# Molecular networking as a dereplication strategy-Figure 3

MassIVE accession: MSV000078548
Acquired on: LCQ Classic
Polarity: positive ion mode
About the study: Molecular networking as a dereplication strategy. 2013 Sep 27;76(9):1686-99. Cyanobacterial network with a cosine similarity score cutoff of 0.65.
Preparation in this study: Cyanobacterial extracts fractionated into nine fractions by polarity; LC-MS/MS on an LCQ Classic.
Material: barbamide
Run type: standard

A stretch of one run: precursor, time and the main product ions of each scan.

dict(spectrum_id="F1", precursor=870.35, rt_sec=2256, msms=[(406.82,53.2),(533.24,21.9),(593.16,46.8),(612.41,84.7),(651.07,27.2),(715.09,11.0),(829.26,27.8),(835.17,54.6),(854.97,41.4),(870.41,100.0)])

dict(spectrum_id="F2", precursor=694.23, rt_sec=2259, msms=[(425.97,2.1),(480.24,2.0),(482.04,16.5),(483.00,3.4),(577.16,15.9),(595.07,100.0),(596.03,33.4),(622.11,5.6),(676.39,3.1),(694.34,51.0)])

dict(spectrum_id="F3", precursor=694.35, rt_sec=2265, msms=[(480.02,5.9),(481.10,2.5),(481.99,13.0),(483.27,2.0),(577.13,33.2),(578.10,8.5),(595.05,72.0),(596.00,29.0),(622.11,7.7),(694.20,100.0)])

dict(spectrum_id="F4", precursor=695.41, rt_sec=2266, msms=[(482.29,20.2),(503.45,10.3),(525.12,7.6),(577.02,6.9),(578.01,18.1),(578.87,26.4),(596.11,89.7),(597.09,22.8),(649.22,8.1),(695.30,100.0)])

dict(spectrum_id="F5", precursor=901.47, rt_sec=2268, msms=[(441.93,3.0),(477.63,6.7),(566.83,3.2),(673.65,4.1),(726.75,4.7),(815.85,4.8),(816.59,3.7),(841.31,3.5),(865.30,6.1),(901.55,100.0)])

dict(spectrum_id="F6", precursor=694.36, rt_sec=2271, msms=[(480.63,5.0),(481.98,20.7),(483.12,3.8),(576.98,24.5),(578.14,14.3),(595.03,100.0),(596.11,35.0),(622.13,3.3),(622.87,4.2),(694.29,81.3)])

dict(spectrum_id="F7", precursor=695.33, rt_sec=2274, msms=[(482.34,6.6),(483.74,14.3),(551.08,5.7),(576.53,2.6),(578.07,17.7),(579.00,15.8),(595.28,14.7),(596.06,25.9),(597.01,6.2),(695.16,100.0)])

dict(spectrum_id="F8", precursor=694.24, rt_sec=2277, msms=[(309.33,5.3),(482.02,30.5),(554.83,3.7),(555.85,4.1),(577.15,37.1),(578.12,8.8),(595.04,98.1),(596.14,37.2),(622.17,16.7),(694.28,100.0)])

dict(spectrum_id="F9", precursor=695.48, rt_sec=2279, msms=[(381.07,3.3),(481.35,10.7),(482.88,6.1),(577.95,36.5),(578.83,4.1),(596.19,80.4),(597.12,20.1),(650.26,5.5),(677.25,5.6),(695.15,100.0)])

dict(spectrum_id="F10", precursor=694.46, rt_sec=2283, msms=[(480.27,3.6),(482.03,18.4),(483.08,4.4),(577.05,39.6),(578.12,20.7),(594.45,5.4),(595.13,73.1),(595.99,42.5),(623.20,4.8),(694.19,100.0)])

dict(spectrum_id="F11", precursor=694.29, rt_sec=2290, msms=[(298.88,3.6),(482.13,31.0),(552.06,3.5),(577.12,40.8),(578.00,11.6),(595.05,99.1),(596.05,33.6),(622.14,3.1),(623.32,3.4),(694.29,100.0)])

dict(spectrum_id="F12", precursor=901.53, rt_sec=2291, msms=[(393.30,1.9),(551.41,3.2),(789.02,1.8),(801.86,1.4),(856.21,5.3),(863.15,1.3),(865.53,4.4),(883.47,1.4),(884.34,1.9),(901.79,100.0)])

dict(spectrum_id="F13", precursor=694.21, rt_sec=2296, msms=[(318.83,5.6),(380.98,2.9),(480.06,3.9),(482.11,20.4),(577.10,28.8),(578.25,7.8),(595.04,100.0),(595.97,16.9),(622.17,3.9),(694.24,69.9)])

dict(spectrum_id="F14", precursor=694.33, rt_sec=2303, msms=[(480.11,4.6),(482.04,15.0),(483.11,5.3),(497.89,2.9),(577.01,9.0),(577.99,9.5),(595.03,100.0),(596.09,41.2),(621.98,4.7),(694.22,59.8)])

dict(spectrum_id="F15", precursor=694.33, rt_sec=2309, msms=[(358.89,5.1),(482.05,24.8),(482.96,7.1),(549.52,6.2),(577.10,44.2),(578.06,11.1),(595.01,100.0),(596.07,27.7),(622.24,5.9),(694.26,78.7)])

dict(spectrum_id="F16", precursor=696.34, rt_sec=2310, msms=[(347.92,9.5),(485.23,28.9),(578.85,11.9),(596.89,73.8),(598.34,17.0),(625.28,7.1),(696.21,100.0)])

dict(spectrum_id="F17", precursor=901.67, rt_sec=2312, msms=[(665.15,1.5),(726.63,2.3),(769.29,2.2),(781.10,1.2),(796.64,2.9),(816.92,3.4),(842.42,4.7),(858.29,3.0),(863.10,1.2),(901.68,100.0)])

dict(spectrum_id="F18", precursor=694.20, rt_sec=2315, msms=[(381.00,3.3),(480.13,8.6),(482.04,41.4),(552.17,3.0),(576.97,20.1),(577.98,3.9),(595.07,100.0),(596.04,12.6),(622.13,8.3),(694.25,83.1)])

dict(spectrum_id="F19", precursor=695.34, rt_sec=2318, msms=[(308.12,11.2),(482.06,24.2),(483.14,23.8),(578.06,30.6),(579.02,19.3),(595.05,41.0),(596.08,80.7),(596.82,13.7),(623.24,16.7),(695.33,100.0)])

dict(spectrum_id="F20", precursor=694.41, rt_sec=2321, msms=[(359.34,3.4),(482.04,19.0),(482.88,2.1),(577.20,17.7),(578.14,6.1),(595.10,84.0),(596.03,25.0),(622.39,3.0),(623.03,5.0),(694.25,100.0)])

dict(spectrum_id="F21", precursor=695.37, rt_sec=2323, msms=[(345.41,13.6),(481.13,4.4),(482.01,4.2),(482.96,30.8),(577.21,6.4),(578.02,33.4),(596.11,63.4),(597.03,35.3),(623.18,7.0),(695.28,100.0)])

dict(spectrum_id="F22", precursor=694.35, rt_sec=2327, msms=[(362.84,4.9),(380.95,4.6),(466.20,3.5),(481.09,6.0),(481.98,20.9),(577.02,21.3),(577.98,6.1),(595.02,100.0),(596.10,31.4),(694.19,77.9)])

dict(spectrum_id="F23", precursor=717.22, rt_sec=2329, msms=[(297.86,9.8),(396.09,12.4),(657.68,10.0),(671.94,100.0),(698.56,18.4),(699.33,5.4),(717.48,54.4)])

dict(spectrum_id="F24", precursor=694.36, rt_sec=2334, msms=[(453.12,4.6),(482.03,31.6),(483.15,7.6),(549.21,4.1),(577.16,15.5),(578.07,9.9),(595.02,100.0),(595.99,33.7),(622.08,4.5),(694.26,92.8)])

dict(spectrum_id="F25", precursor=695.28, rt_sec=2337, msms=[(441.02,10.5),(483.16,28.7),(577.04,7.6),(578.01,48.7),(595.14,27.1),(596.06,96.8),(596.98,29.0),(623.11,14.9),(667.33,4.6),(695.28,100.0)])

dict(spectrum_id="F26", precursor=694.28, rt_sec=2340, msms=[(479.95,3.6),(482.04,11.2),(482.98,6.9),(577.07,28.0),(578.17,12.0),(595.05,100.0),(596.02,27.2),(622.25,8.0),(649.53,3.0),(694.26,87.6)])

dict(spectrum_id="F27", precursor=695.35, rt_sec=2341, msms=[(381.96,4.2),(480.95,5.1),(482.10,13.2),(483.06,14.3),(577.12,4.3),(578.08,39.4),(595.02,15.2),(595.97,54.1),(597.12,19.4),(695.22,100.0)])

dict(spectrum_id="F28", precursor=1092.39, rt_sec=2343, msms=[(792.21,34.8),(858.50,28.3),(1092.02,100.0)])

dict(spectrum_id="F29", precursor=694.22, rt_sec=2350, msms=[(442.08,5.8),(480.28,6.2),(482.10,24.8),(482.99,7.6),(576.97,48.3),(578.08,8.1),(595.03,100.0),(596.11,40.8),(622.31,19.5),(694.21,56.7)])
